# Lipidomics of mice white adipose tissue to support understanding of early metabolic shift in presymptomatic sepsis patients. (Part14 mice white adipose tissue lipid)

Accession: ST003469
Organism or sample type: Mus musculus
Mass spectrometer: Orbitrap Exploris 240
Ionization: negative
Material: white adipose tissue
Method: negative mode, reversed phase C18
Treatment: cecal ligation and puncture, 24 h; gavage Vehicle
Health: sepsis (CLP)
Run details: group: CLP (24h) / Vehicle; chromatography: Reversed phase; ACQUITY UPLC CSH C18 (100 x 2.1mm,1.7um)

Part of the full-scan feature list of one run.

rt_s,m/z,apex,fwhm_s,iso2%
690,988.046,7.7e5,11,55
690,986.048,6.2e5,10,-
690,996.077,5.0e5,11,93
690,978.018,1.5e5,9,75
691,743.139,3.8e5,11,64
691,977.152,3.8e5,11,65
691,992.042,1.3e5,11,-
692,1012.129,1.3e5,10,-
695,735.541,1.9e5,12,-
696,738.325,3.1e5,11,100
701,840.612,1.3e5,14,-
702,800.340,1.7e5,11,-
709,802.356,3.7e5,11,102
711,812.385,1.7e5,10,79
711,912.593,1.6e5,13,-
712,768.515,2.9e5,13,-
712,830.486,2.0e5,13,-
713,792.554,4.8e5,12,14
713,1026.162,3.9e5,39,64
715,1029.157,1.3e5,20,-
715,768.554,7.3e5,12,14
715,257.819,2.1e5,91,-
716,730.538,1.5e5,13,-
720,229.921,3.7e5,93,-
720,774.370,1.5e5,14,58
721,764.340,3.3e5,13,102
721,231.918,2.2e5,122,-
721,826.356,2.0e5,12,-
722,828.354,2.4e5,11,33
723,494.106,2.2e5,35,43
723,255.822,2.2e5,94,-
723,753.553,2.6e5,12,-
723,886.518,2.6e5,13,17
723,504.135,2.5e5,39,-
723,1016.476,1.3e5,13,22
724,948.489,3.2e5,13,16
724,881.505,2.9e5,11,-
724,1010.460,1.6e5,13,18
725,217.866,3.5e5,121,-
725,882.622,2.3e5,14,-
